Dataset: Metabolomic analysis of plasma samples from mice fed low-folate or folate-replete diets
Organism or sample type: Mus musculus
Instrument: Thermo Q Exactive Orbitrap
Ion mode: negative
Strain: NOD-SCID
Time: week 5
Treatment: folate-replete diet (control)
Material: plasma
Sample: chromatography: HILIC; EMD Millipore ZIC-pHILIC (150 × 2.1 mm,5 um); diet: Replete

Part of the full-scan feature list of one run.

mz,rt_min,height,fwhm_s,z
268.087,10.23,5.8e4,13,-
338.896,10.23,5.2e4,43,-
156.952,10.23,4.0e4,30,-
277.057,10.23,3.9e4,27,-
136.937,10.23,3.8e4,39,-
297.918,10.23,3.4e4,48,-
474.844,10.23,3.0e4,29,-
78.967,10.23,2.6e4,52,-
156.944,10.25,1.9e5,35,-
164.057,10.25,1.4e5,15,-
90.972,10.25,1.2e5,175,-
467.142,10.25,7.8e4,24,1
316.982,10.25,4.0e4,10,-
297.244,10.25,2.8e4,27,-
234.922,10.27,1.3e5,31,-
364.891,10.27,4.0e4,24,-
155.947,10.29,2.4e5,32,-
286.913,10.29,1.9e5,29,-
318.069,10.29,9.1e4,12,-
256.095,10.29,6.7e4,10,-
265.149,10.29,6.6e4,95,-
411.091,10.29,6.6e4,44,-
441.962,10.29,5.6e4,17,-
244.906,10.29,5.0e4,30,-
287.912,10.29,3.2e4,24,-
138.942,10.29,2.8e4,48,-
296.087,10.31,2.8e5,11,1
190.019,10.31,2.2e5,19,-
293.892,10.31,1.1e5,25,-
363.984,10.31,1.0e5,19,-
194.026,10.31,7.4e4,15,-
312.061,10.31,3.0e4,8,-
340.052,10.31,3.0e4,7,-
648.202,10.31,2.9e4,12,-
166.015,10.33,1.1e5,10,-
115.044,10.33,1.0e5,14,-
312.900,10.33,4.8e4,27,-
141.067,10.33,4.4e4,29,-
503.163,10.33,4.3e4,15,-
343.065,10.33,3.1e4,25,-
272.004,10.33,2.8e4,8,-
203.068,10.35,1.7e5,11,-
185.057,10.35,1.5e5,11,-
210.029,10.35,1.3e5,10,-
232.011,10.35,8.2e4,10,-
122.025,10.35,8.0e4,12,-
225.050,10.35,6.3e4,11,-
78.959,10.35,5.9e4,20,-
120.997,10.35,2.8e4,27,-
296.039,10.35,2.6e4,7,-
303.132,10.37,2.7e5,11,1
357.105,10.37,1.3e5,13,-
313.932,10.37,5.9e4,38,-
325.114,10.37,3.6e4,10,-
172.966,10.37,3.4e4,8,-
336.900,10.39,2.7e5,55,-
193.036,10.39,1.7e5,14,-
222.008,10.39,9.6e4,12,-
206.047,10.39,8.1e4,50,-
406.904,10.39,8.1e4,51,-
140.979,10.39,7.7e4,42,-
436.859,10.39,3.6e4,43,-
458.841,10.39,3.4e4,37,-
199.955,10.39,3.0e4,44,-
195.940,10.39,2.9e4,20,-
212.001,10.39,2.8e4,11,-
278.999,10.39,2.8e4,8,-
174.963,10.40,7.7e4,32,-
328.982,10.40,6.3e4,10,-
157.015,10.40,5.1e4,15,-
94.978,10.40,4.2e4,40,-
243.099,10.40,3.7e4,14,-
398.974,10.40,3.7e4,8,-
172.951,10.40,3.4e4,32,-
150.939,10.40,3.2e4,48,-
251.004,10.42,8.4e4,12,-
274.881,10.42,3.0e4,30,-
198.955,10.44,2.0e5,86,-
188.940,10.44,9.7e4,44,-
320.897,10.44,6.7e4,48,-
206.951,10.44,4.6e4,48,-
246.931,10.44,3.9e4,39,-
260.919,10.44,3.5e4,64,-
275.936,10.44,2.8e4,49,-
254.907,10.44,2.8e4,25,-
258.039,10.44,2.7e4,8,-
168.991,10.44,2.6e4,8,-
194.940,10.46,1.8e5,44,-
276.932,10.46,1.1e5,52,-
107.934,10.46,9.6e4,185,-
337.899,10.46,6.9e4,45,-
260.024,10.46,5.0e4,13,-
359.881,10.46,3.4e4,38,-
172.952,10.46,2.8e4,12,-
172.930,10.46,2.8e4,36,-
178.935,10.46,2.6e4,39,-
258.922,10.48,2.9e5,74,-
162.961,10.48,1.8e5,42,-
134.974,10.48,1.3e5,40,-
122.968,10.48,1.2e5,50,-
156.956,10.48,9.1e4,38,-
335.903,10.48,6.5e4,49,-
222.916,10.48,6.4e4,44,-
398.874,10.48,3.7e4,36,-
443.964,10.48,3.6e4,12,-
210.914,10.48,2.9e4,37,-
176.930,10.48,2.7e4,39,-
149.035,10.48,2.7e4,13,-
88.012,10.48,2.6e4,19,-
228.932,10.50,1.3e5,37,-
298.914,10.50,1.2e5,44,-
204.914,10.50,8.8e4,44,-
284.975,10.50,5.9e4,18,-
134.961,10.50,5.5e4,43,-
188.987,10.50,5.3e4,18,-
380.864,10.50,5.1e4,39,-
313.005,10.50,3.8e4,19,-
390.983,10.52,2.6e5,14,1
520.941,10.52,7.2e4,14,1
197.959,10.52,5.6e4,90,-
231.052,10.52,4.9e4,11,-
294.994,10.52,4.4e4,17,-
364.986,10.52,4.1e4,25,-
312.012,10.52,3.8e4,39,-
290.030,10.52,3.1e4,34,-
262.908,10.52,3.1e4,44,-
209.031,10.54,2.6e5,18,1
442.964,10.54,2.1e5,13,-
358.882,10.54,1.2e5,39,-
180.959,10.54,6.8e4,43,-
468.960,10.54,6.5e4,15,-
389.986,10.54,5.8e4,18,-
140.966,10.54,5.1e4,50,-
408.993,10.54,5.1e4,13,-
234.933,10.54,4.3e4,42,-
460.974,10.54,4.1e4,14,-
275.033,10.54,3.3e4,8,-
216.923,10.54,3.0e4,27,-
111.009,10.56,2.6e5,17,-
253.051,10.56,1.0e5,12,-
280.904,10.56,7.9e4,42,-
396.866,10.56,5.3e4,51,-
152.981,10.56,4.5e4,18,-
357.885,10.56,3.4e4,38,-
420.856,10.56,3.3e4,36,-
277.932,10.56,2.7e4,33,-
172.026,10.56,2.7e4,23,-
233.079,10.58,2.0e5,11,-
99.009,10.58,1.7e5,23,-
282.108,10.58,1.2e5,11,-
298.025,10.58,9.3e4,14,-
83.014,10.58,6.4e4,23,-
328.926,10.58,5.6e4,44,-
130.999,10.58,3.3e4,24,-
250.948,10.58,3.2e4,52,-
260.126,10.60,2.7e5,13,1
255.061,10.60,4.8e4,9,-
397.958,10.60,2.8e4,12,-
262.995,10.60,2.5e4,11,-
260.999,10.62,2.0e5,14,-
120.013,10.62,7.0e4,12,-
220.937,10.62,6.7e4,51,-
300.992,10.62,3.9e4,14,-
380.907,10.62,2.9e4,40,-
243.024,10.64,2.0e5,18,-
265.006,10.64,7.3e4,14,-
474.936,10.64,6.5e4,13,-
307.152,10.64,4.5e4,14,-
269.013,10.64,3.6e4,12,-
344.977,10.66,2.9e5,13,-
105.936,10.66,1.6e5,230,-
140.012,10.66,1.5e5,15,-
266.999,10.66,4.4e4,11,-
100.041,10.66,4.0e4,18,-
224.987,10.66,3.7e4,8,-
184.995,10.66,3.2e4,8,-
312.954,10.66,2.5e4,8,-
150.031,10.68,2.9e5,13,-
125.900,10.68,2.0e5,149,-
396.958,10.68,1.7e5,14,-
105.038,10.68,1.2e5,12,-
247.031,10.68,9.2e4,15,-
422.955,10.68,8.5e4,13,-
343.981,10.68,7.4e4,12,-
356.983,10.68,5.0e4,7,-
318.981,10.68,4.4e4,11,-
74.994,10.68,4.4e4,65,-
378.085,10.68,3.1e4,9,-
332.993,10.68,2.6e4,6,-
206.989,10.70,1.5e5,11,-
257.925,10.70,8.5e4,51,-
313.019,10.70,7.1e4,6,-
272.961,10.70,6.8e4,9,-
259.921,10.70,5.8e4,75,-
182.971,10.70,5.6e4,11,-
326.966,10.70,5.2e4,11,-
335.001,10.70,4.0e4,7,-
242.913,10.70,3.9e4,9,-
222.963,10.70,3.9e4,8,-
233.948,10.70,3.1e4,9,-
93.002,10.70,2.7e4,85,-
239.035,10.72,4.5e4,15,-
345.977,10.72,4.3e4,11,-
404.944,10.72,2.8e4,11,-
145.020,10.74,5.8e4,13,-
150.002,10.74,2.7e4,29,-
274.142,10.76,3.1e5,12,1
296.124,10.76,1.0e5,11,-
260.089,10.76,9.1e4,12,-
286.956,10.76,3.6e4,7,-
145.062,10.78,3.6e4,11,-
229.012,10.80,1.3e5,20,-
201.052,10.80,7.3e4,9,-
236.922,10.80,4.4e4,12,-
264.974,10.80,3.8e4,9,-
438.848,10.80,3.0e4,6,-
217.120,10.80,2.9e4,7,-
414.877,10.80,2.7e4,9,-
94.983,10.82,9.6e4,7,-
259.014,10.82,7.4e4,13,-
372.972,10.82,5.5e4,11,-
219.063,10.82,4.0e4,6,-
279.073,10.82,3.7e4,8,-
480.830,10.82,2.7e4,13,-
258.904,10.82,2.6e4,12,-
468.847,10.84,5.3e4,7,-
316.888,10.84,3.6e4,16,-
261.029,10.84,3.5e4,13,-
355.089,10.84,3.3e4,13,-
374.988,10.84,2.7e4,7,-
294.881,10.86,2.7e5,11,-
333.060,10.86,2.6e5,9,1
390.870,10.86,2.4e5,9,-
103.004,10.86,1.3e5,9,-
236.911,10.86,1.1e5,13,-
284.948,10.86,6.0e4,9,-
332.900,10.86,5.0e4,8,-
516.814,10.86,3.0e4,26,-
139.007,10.88,2.3e5,14,-
259.023,10.88,1.9e5,16,-
372.859,10.88,1.7e5,12,1
361.008,10.88,7.8e4,14,-
194.997,10.88,6.0e4,11,-
486.857,10.88,5.2e4,8,-
416.866,10.88,4.3e4,35,-
256.918,10.88,4.3e4,12,-
295.881,10.88,4.2e4,9,-
216.917,10.88,4.1e4,33,-
135.945,10.88,3.7e4,14,-
194.039,10.88,3.2e4,13,-
409.880,10.88,3.0e4,9,-
354.874,10.88,3.0e4,34,-
398.855,10.88,2.6e4,24,-
357.001,10.88,2.6e4,5,-
374.848,10.90,2.2e5,11,1
276.896,10.90,1.7e5,35,-
175.947,10.90,1.3e5,38,-
221.061,10.90,1.2e5,12,-
454.840,10.90,8.7e4,18,-
315.880,10.90,8.4e4,11,-
255.913,10.90,6.8e4,16,-
136.962,10.90,6.0e4,47,-
456.848,10.90,5.7e4,26,-
416.829,10.90,5.6e4,25,-
450.837,10.90,5.6e4,29,-
283.031,10.90,4.6e4,14,-
318.878,10.90,4.4e4,26,-
253.051,10.90,3.5e4,16,-
330.954,10.90,3.5e4,6,-
167.002,10.90,3.5e4,18,-
454.814,10.90,3.4e4,8,-
436.866,10.90,3.3e4,19,-
496.795,10.90,3.3e4,20,-
362.997,10.90,2.6e4,9,-
296.870,10.92,2.4e5,12,-
356.863,10.92,1.8e5,25,-
394.847,10.92,1.2e5,12,-
392.858,10.92,1.1e5,9,-
396.855,10.92,9.9e4,27,-
434.865,10.92,9.8e4,14,-
412.883,10.92,8.4e4,14,-
316.878,10.92,7.7e4,12,-
280.911,10.92,6.7e4,26,-
294.907,10.92,6.7e4,34,-
434.814,10.92,6.7e4,8,-
238.899,10.92,5.2e4,22,-
340.877,10.92,5.1e4,21,-
237.903,10.92,4.7e4,13,-
197.013,10.92,3.4e4,11,-
172.143,10.92,2.7e4,79,-
196.896,10.92,2.7e4,13,-
198.919,10.94,3.0e5,26,-
336.888,10.94,2.2e5,25,-
158.926,10.94,1.0e5,15,-
292.924,10.94,1.0e5,11,-
277.034,10.94,8.1e4,11,-
168.991,10.94,7.4e4,11,-
156.937,10.94,6.8e4,34,-
412.871,10.94,5.4e4,16,-
256.911,10.94,5.3e4,21,-
414.847,10.94,5.2e4,11,-
299.016,10.94,4.6e4,11,-
272.924,10.94,3.0e4,7,-
99.020,10.94,2.8e4,25,-
360.012,10.94,2.7e4,8,-
512.824,10.94,2.6e4,8,-
424.050,10.96,9.5e4,25,-
163.025,10.96,8.3e4,21,-
467.093,10.96,8.1e4,12,-
133.019,10.96,6.4e4,12,-
285.020,10.96,4.7e4,11,-
332.892,10.96,4.5e4,14,-
458.848,10.96,4.4e4,35,-
378.888,10.96,4.1e4,11,-
98.974,10.96,3.7e4,24,-
132.973,10.96,3.7e4,9,-
84.009,10.96,3.4e4,138,-
269.213,10.96,2.9e4,89,-
259.914,10.96,2.8e4,44,-
126.056,10.96,2.7e4,184,-
105.020,10.98,1.1e5,38,-
200.944,10.98,7.7e4,35,-
394.932,10.98,5.1e4,9,-
358.870,10.98,4.2e4,31,-
237.988,10.98,4.2e4,15,-
352.862,10.98,4.0e4,28,-
534.806,10.98,3.7e4,14,-
118.041,10.98,3.6e4,6,-
133.056,10.98,3.5e4,8,-
434.853,10.98,3.4e4,20,-
336.877,10.98,2.8e4,15,-
494.819,10.98,2.7e4,11,-
180.060,10.98,2.7e4,8,-
308.058,11.00,2.7e5,40,1
235.992,11.00,2.0e5,15,-
392.944,11.00,1.9e5,14,-
316.955,11.00,1.5e5,11,-
358.888,11.00,1.3e5,21,-
476.821,11.00,6.1e4,24,-
232.903,11.00,6.0e4,26,-
428.018,11.00,5.1e4,34,-
152.928,11.00,4.9e4,60,-
272.948,11.00,4.8e4,11,-
436.829,11.00,4.3e4,12,-
315.958,11.00,3.9e4,9,-
169.124,11.00,3.7e4,47,-
418.855,11.00,3.6e4,26,-
72.993,11.00,3.5e4,14,-
330.881,11.00,2.8e4,24,-
178.919,11.00,2.6e4,84,-
260.911,11.02,1.1e5,50,-
254.937,11.02,7.2e4,9,-
238.978,11.02,4.6e4,8,-
252.974,11.02,4.4e4,11,-
525.995,11.02,3.7e4,19,-
357.892,11.02,3.2e4,13,-
223.135,11.02,3.1e4,180,-
275.022,11.02,3.0e4,7,-
372.837,11.02,2.8e4,16,-
313.970,11.04,1.7e5,15,-
71.014,11.04,1.2e5,14,-
238.911,11.06,7.7e4,37,-
460.836,11.06,3.9e4,21,-
198.866,11.06,2.7e4,27,-
220.900,11.07,9.5e4,33,-
136.950,11.07,6.8e4,51,-
470.922,11.07,4.7e4,11,-
391.947,11.07,4.4e4,14,-
393.944,11.07,2.9e4,12,-
338.888,11.09,1.5e5,47,-
380.870,11.09,5.8e4,38,-
176.944,11.09,5.5e4,16,-
337.892,11.09,4.1e4,33,-
236.874,11.09,3.4e4,25,-
289.034,11.09,3.0e4,12,-
276.867,11.09,2.8e4,18,-
418.837,11.09,2.6e4,27,-
196.867,11.11,8.5e4,204,-
278.921,11.11,5.0e4,48,-
154.088,11.11,2.7e4,81,-
118.952,11.13,1.5e5,46,-
409.880,11.13,3.2e4,24,-
194.998,11.13,3.0e4,17,-
194.083,11.13,2.9e4,24,-
478.829,11.13,2.9e4,19,-
243.088,11.15,3.4e4,48,-
480.829,11.17,4.8e4,18,-
432.825,11.17,3.4e4,22,-
376.856,11.17,3.3e4,40,-
410.880,11.17,2.7e4,25,-
203.068,11.17,2.7e4,12,-
253.924,11.19,1.4e5,27,1
158.945,11.19,1.0e5,84,-
356.899,11.19,7.4e4,39,-
298.878,11.19,7.3e4,40,-
286.014,11.19,7.2e4,75,-
335.158,11.19,5.8e4,8,-
316.889,11.19,3.7e4,22,-
296.878,11.19,3.4e4,37,-
339.889,11.19,2.6e4,42,-
